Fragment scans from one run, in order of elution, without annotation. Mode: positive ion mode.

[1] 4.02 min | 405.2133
(125.0597,11%)
(157.0854,14%)
(199.1033,11%)
(199.1479,11%)
(213.1142,34%)
(227.1276,17%)
(231.1234,15%)
(243.1288,15%)
(245.1371,21%)
(369.1886,10%)
(387.1981,36%)
(388.2000,11%)
(403.2283,100%)
(405.2108,14%)

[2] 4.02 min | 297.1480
(97.0316,89%)
(101.0553,71%)
(135.1183,73%)
(147.0997,66%)
(158.0892,73%)
(161.0977,76%)
(190.0610,69%)
(224.1500,85%)
(225.1183,71%)
(255.2015,79%)
(262.1489,83%)
(278.1738,69%)
(280.1533,72%)
(295.1868,100%)

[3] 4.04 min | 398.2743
(97.0786,19%)
(103.0754,55%)
(138.0549,21%)
(147.1010,50%)
(149.8587,20%)
(175.1316,19%)
(179.1126,21%)
(189.1085,22%)
(216.0870,21%)
(337.8054,21%)
(347.2102,21%)
(378.2392,24%)
(396.1951,22%)
(398.2754,100%)

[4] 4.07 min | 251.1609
(95.0853,14%)
(101.1173,12%)
(105.0732,12%)
(120.9442,13%)
(123.0785,12%)
(133.1009,26%)
(143.1010,12%)
(151.1111,14%)
(184.0931,12%)
(192.1110,14%)
(233.1461,15%)
(239.1181,14%)
(243.2084,14%)
(251.1625,100%)

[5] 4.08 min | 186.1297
(75.0254,13%)
(99.0628,16%)
(113.0624,13%)
(117.0797,14%)
(127.0935,27%)
(136.0905,16%)
(144.0416,13%)
(145.1033,30%)
(149.1340,14%)
(163.1143,100%)
(176.0877,16%)
(181.1261,34%)
(182.1284,19%)
(186.1304,64%)

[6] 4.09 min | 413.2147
(101.0692,10%)
(108.0857,11%)
(165.0909,10%)
(186.1160,12%)
(218.0755,12%)
(223.1342,10%)
(225.1092,12%)
(230.0301,10%)
(245.1340,15%)
(264.7978,10%)
(393.2422,11%)
(411.2018,11%)
(411.2365,10%)
(413.2119,100%)

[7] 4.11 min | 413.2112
(135.0812,29%)
(155.0990,20%)
(161.1304,26%)
(184.1037,20%)
(197.1135,23%)
(201.0993,23%)
(263.1376,20%)
(295.1788,28%)
(334.1103,29%)
(361.2426,30%)
(396.2675,22%)
(397.2199,27%)
(411.2120,26%)
(413.2131,100%)

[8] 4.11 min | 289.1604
(83.0551,55%)
(97.1036,52%)
(116.1031,61%)
(121.0796,65%)
(125.9219,52%)
(149.0978,52%)
(184.0956,52%)
(210.0283,54%)
(217.1107,56%)
(224.1081,52%)
(270.2137,100%)
(271.0711,60%)
(276.0886,52%)
(279.1291,67%)

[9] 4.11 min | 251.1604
(107.0938,28%)
(125.0938,23%)
(131.0023,24%)
(148.0873,23%)
(151.1139,22%)
(157.0435,25%)
(169.1171,25%)
(207.1343,25%)
(228.1046,25%)
(234.1464,23%)
(237.1301,23%)
(240.0902,28%)
(241.0830,25%)
(251.1622,100%)

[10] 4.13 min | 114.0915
(113.0193,11%)
(113.9668,8%)
(114.0906,100%)
(114.1345,2%)

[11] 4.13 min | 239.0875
(89.0604,28%)
(105.0323,32%)
(114.0878,25%)
(133.0948,27%)
(163.0539,28%)
(163.0787,31%)
(164.0836,34%)
(175.0815,33%)
(185.0950,27%)
(197.0773,27%)
(211.0812,24%)
(211.1708,26%)
(216.0576,25%)
(239.0838,100%)

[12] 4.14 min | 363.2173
(137.0639,57%)
(153.0732,57%)
(167.1123,65%)
(178.8790,56%)
(181.0685,59%)
(183.1045,72%)
(205.1622,75%)
(212.0585,59%)
(232.0887,56%)
(281.1841,54%)
(309.1908,70%)
(322.2383,100%)
(345.2124,56%)
(361.6800,66%)

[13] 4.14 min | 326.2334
(111.0445,35%)
(111.0801,35%)
(153.0908,39%)
(166.0758,40%)
(217.1623,34%)
(223.0797,36%)
(261.1936,36%)
(287.6963,36%)
(291.1588,41%)
(293.1709,53%)
(307.1877,57%)
(309.1698,60%)
(313.3116,34%)
(326.2350,100%)

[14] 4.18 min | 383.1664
(117.0864,10%)
(137.0943,10%)
(210.1122,12%)
(214.0696,11%)
(240.1016,9%)
(284.1102,10%)
(298.9518,11%)
(305.6917,12%)
(314.1289,11%)
(351.2065,11%)
(363.2113,14%)
(381.2186,20%)
(381.3036,15%)
(383.1667,100%)

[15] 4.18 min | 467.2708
(95.0601,20%)
(121.0427,23%)
(139.0483,25%)
(144.1062,19%)
(177.1209,19%)
(208.1373,20%)
(242.0536,21%)
(252.1301,32%)
(294.2205,19%)
(439.2787,23%)
(449.2575,33%)
(465.1997,19%)
(465.2590,27%)
(467.2758,100%)

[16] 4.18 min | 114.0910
(87.0979,10%)
(114.0915,100%)

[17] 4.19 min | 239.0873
(99.0808,5%)
(105.0333,39%)
(106.0345,8%)
(120.0387,5%)
(135.0376,6%)
(145.0695,5%)
(163.0747,100%)
(164.0838,9%)
(165.0835,6%)
(183.0590,6%)
(188.0985,5%)
(209.0589,6%)
(228.1079,5%)
(239.0863,12%)

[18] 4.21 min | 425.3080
(117.0901,100%)
(118.0899,18%)
(155.1114,14%)
(175.1317,66%)
(233.1723,19%)
(239.1302,14%)
(242.1089,14%)
(251.1779,14%)
(291.2056,20%)
(408.2384,15%)
(409.2339,17%)
(423.2310,14%)
(423.2411,14%)
(425.3133,55%)

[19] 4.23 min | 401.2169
(125.0941,49%)
(135.0814,33%)
(157.0856,46%)
(171.0985,25%)
(190.1817,27%)
(207.1174,27%)
(227.1249,27%)
(236.0769,41%)
(273.1537,26%)
(275.0857,24%)
(288.1654,28%)
(385.2281,48%)
(399.2084,26%)
(401.2137,100%)

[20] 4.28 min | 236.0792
(98.1017,28%)
(105.0332,32%)
(105.0751,27%)
(136.0534,33%)
(155.0768,28%)
(160.0548,29%)
(176.0877,33%)
(181.0605,30%)
(201.1643,27%)
(207.0429,32%)
(214.0868,28%)
(224.1320,36%)
(234.1336,26%)
(236.0802,100%)

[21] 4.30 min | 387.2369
(97.0297,34%)
(125.0951,76%)
(147.1190,31%)
(163.0753,32%)
(197.0914,30%)
(201.0996,30%)
(204.0988,30%)
(213.0876,30%)
(213.1101,30%)
(227.0552,32%)
(266.2561,37%)
(273.0651,31%)
(338.3463,33%)
(387.2372,100%)

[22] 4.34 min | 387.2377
(95.0465,46%)
(101.0953,53%)
(123.0806,65%)
(125.0991,91%)
(166.1680,49%)
(170.0651,46%)
(244.1455,53%)
(263.0587,51%)
(281.0823,55%)
(301.0828,51%)
(313.1674,49%)
(334.7031,51%)
(368.2881,54%)
(387.2348,100%)

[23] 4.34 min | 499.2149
(91.0411,16%)
(102.0609,15%)
(137.0663,17%)
(139.0762,16%)
(141.1268,15%)
(156.0910,16%)
(168.1084,20%)
(197.1080,15%)
(215.1265,15%)
(293.2118,15%)
(397.2101,15%)
(445.2506,15%)
(483.2961,35%)
(499.2166,100%)

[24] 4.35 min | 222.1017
(125.0957,22%)
(129.0349,20%)
(131.0115,22%)
(143.1080,19%)
(150.0460,24%)
(164.0734,25%)
(165.1012,21%)
(175.0632,25%)
(181.0605,22%)
(203.1371,21%)
(205.1594,19%)
(209.0529,22%)
(210.1004,27%)
(222.1030,100%)

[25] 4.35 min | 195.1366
(79.0555,61%)
(99.0787,49%)
(109.0945,47%)
(123.1269,65%)
(131.9506,44%)
(135.1137,64%)
(136.1203,64%)
(137.0593,72%)
(138.0665,100%)
(149.1368,59%)
(156.1084,43%)
(174.0677,43%)
(176.1537,55%)
(177.1286,46%)

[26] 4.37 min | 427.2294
(99.0489,37%)
(103.0472,27%)
(109.0674,32%)
(117.1033,31%)
(131.0864,28%)
(140.1413,26%)
(219.1481,27%)
(357.2061,26%)
(379.6781,31%)
(384.2365,26%)
(388.1592,31%)
(409.2084,29%)
(425.2455,47%)
(427.2349,100%)

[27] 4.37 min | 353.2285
(121.0643,30%)
(159.1205,33%)
(175.0340,29%)
(177.1272,39%)
(183.1231,29%)
(187.1478,30%)
(189.0590,34%)
(189.1356,31%)
(306.9575,31%)
(319.1867,35%)
(324.1424,36%)
(331.0794,31%)
(337.2398,49%)
(353.2273,100%)

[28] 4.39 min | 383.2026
(121.1015,20%)
(143.0959,16%)
(151.0776,17%)
(172.1399,18%)
(251.2060,20%)
(281.1519,18%)
(282.2380,23%)
(297.1939,17%)
(301.1825,16%)
(357.2211,18%)
(364.2047,15%)
(365.6563,16%)
(381.2314,29%)
(383.2031,100%)

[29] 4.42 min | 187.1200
(119.1473,7%)
(127.0936,5%)
(127.1137,5%)
(137.0593,5%)
(141.1174,5%)
(145.1002,4%)
(157.0158,6%)
(158.1217,5%)
(163.1149,9%)
(165.0706,7%)
(169.1310,5%)
(176.0852,6%)
(181.9497,4%)
(187.1194,100%)

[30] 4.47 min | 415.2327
(99.0532,66%)
(107.0839,68%)
(119.0500,67%)
(125.0967,88%)
(128.0841,69%)
(128.1223,75%)
(183.0781,71%)
(190.0614,71%)
(205.1172,93%)
(209.1232,69%)
(275.2116,86%)
(381.8983,66%)
(395.2366,100%)
(413.2688,77%)

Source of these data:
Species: Homo sapiens
MS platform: maXis
Preparation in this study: Moist swabs (50% ethanol) extracted in ethanol-water 1:1; reverse phase C18 LC, positive electrospray on a maXis Impact HD QTOF; amitriptyline as internal standard.
Sample: extract: ethanol-water (1:1); method: C18 reverse phase, ESI positive, maXis Impact HD; material: skin swab, middle finger; clinical group: healthy
Dataset: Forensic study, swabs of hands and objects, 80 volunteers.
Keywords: Forensic, Objects, Human habitat, Hands, Skin, Swab
Accession: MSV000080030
